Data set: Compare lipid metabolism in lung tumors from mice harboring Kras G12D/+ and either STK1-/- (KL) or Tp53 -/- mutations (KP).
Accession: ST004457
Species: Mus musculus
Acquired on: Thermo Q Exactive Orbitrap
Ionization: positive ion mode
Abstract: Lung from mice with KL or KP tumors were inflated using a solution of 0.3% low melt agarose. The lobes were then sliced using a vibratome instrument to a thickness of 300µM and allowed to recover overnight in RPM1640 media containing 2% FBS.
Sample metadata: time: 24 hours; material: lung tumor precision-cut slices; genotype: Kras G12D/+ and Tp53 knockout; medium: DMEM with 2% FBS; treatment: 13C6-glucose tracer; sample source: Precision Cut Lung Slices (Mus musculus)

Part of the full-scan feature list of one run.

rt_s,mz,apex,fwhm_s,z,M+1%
398,332.331,7.0e6,11,1,24
400,329.316,1.7e7,6,1,21
404,497.334,9.9e6,7,1,23
404,494.324,4.3e7,6,1,27
405,666.434,5.3e7,5,1,37
405,688.416,1.3e7,6,1,36
409,424.342,1.6e7,6,1,30
410,520.340,1.7e7,5,1,28
410,523.350,1.0e7,5,1,24
412,544.340,1.5e7,6,1,31
413,487.356,1.8e7,6,1,27
417,502.293,1.4e7,5,1,27
421,520.340,4.0e7,6,1,31
421,523.350,2.0e7,6,1,26
421,568.340,1.4e7,5,1,33
421,544.340,4.8e7,5,1,30
421,547.349,1.3e7,5,1,26
426,526.293,1.8e7,6,1,29
426,478.293,1.2e7,6,1,26
426,400.342,1.3e8,6,1,26
426,502.292,5.3e7,6,1,28
427,496.340,1.0e8,6,1,26
427,499.350,2.5e7,6,1,24
428,518.322,9.5e6,8,1,27
435,346.274,8.3e6,5,1,24
435,594.377,1.3e7,6,1,31
435,399.358,8.6e6,5,1,25
436,583.324,8.9e6,5,1,30
439,526.314,1.2e7,7,1,27
440,496.340,3.8e8,6,1,28
440,499.349,8.6e7,6,1,24
441,518.322,3.2e7,8,1,27
441,521.332,7.1e6,8,1,24
443,426.358,4.3e7,6,1,29
443,522.355,9.9e6,6,1,29
445,622.408,1.6e7,9,1,33
446,454.293,3.4e7,6,1,23
446,457.303,8.6e6,6,1,21
455,522.356,3.4e7,6,1,29
455,525.365,1.5e7,6,1,26
455,638.439,1.3e7,5,1,37
460,480.309,2.7e7,6,1,25
460,650.439,3.4e7,11,1,37
461,420.332,2.5e7,5,1,24
461,704.447,1.0e7,6,1,37
467,502.327,9.5e6,5,1,28
468,480.345,4.6e7,6,1,27
468,537.369,7.8e6,6,1,26
469,515.387,3.3e7,6,1,27
469,482.360,2.6e7,6,1,25
474,473.340,1.1e7,6,1,24
474,438.298,7.4e7,6,1,24
474,440.312,1.7e7,6,1,23
484,524.372,1.2e7,6,1,30
487,637.306,7.1e7,5,1,36
487,654.332,5.6e7,5,1,37
487,659.287,8.8e6,5,1,34
498,524.372,8.1e7,5,1,30
498,527.381,2.5e7,5,1,26
498,546.353,1.9e7,5,1,29
505,518.370,1.2e7,6,1,31
527,543.418,1.6e7,5,1,30
613,968.770,1.1e7,86,-,-
617,697.657,8.3e6,4,1,52
618,675.676,1.8e8,5,1,48
623,844.739,1.3e7,83,-,-
623,969.773,7.4e6,92,-,-
627,845.742,7.6e6,86,-,-
629,748.549,8.4e6,7,1,43
637,738.575,1.3e7,8,1,38
638,788.543,8.7e6,5,1,42
642,854.538,1.5e7,7,1,45
642,552.497,9.1e6,6,1,33
642,738.527,8.6e6,6,1,41
642,748.548,8.3e6,7,-,-
643,623.503,5.3e7,6,1,46
643,900.559,4.6e7,5,1,51
643,549.487,3.1e7,6,1,38
643,883.532,2.7e7,5,1,55
643,626.512,1.8e7,6,1,35
643,903.568,1.5e7,5,1,45
643,886.542,8.7e6,6,1,42
645,599.503,8.7e7,6,1,43
645,876.559,4.9e7,6,1,50
645,859.532,4.0e7,6,1,49
645,602.513,3.9e7,6,1,39
645,852.559,3.0e7,6,1,46
645,835.532,2.9e7,6,1,49
645,879.569,2.2e7,6,1,46
645,855.569,8.8e6,6,1,41
645,838.542,8.2e6,6,1,48
646,862.542,1.8e7,6,1,45
646,705.516,9.0e6,10,1,36
647,894.754,3.3e7,61,1,59
647,722.532,9.9e6,5,1,41
648,725.542,7.3e6,6,1,40
649,812.543,1.3e7,5,1,45
649,717.554,1.2e7,6,1,41
650,702.506,9.2e6,13,1,39
651,575.503,9.6e7,12,1,41
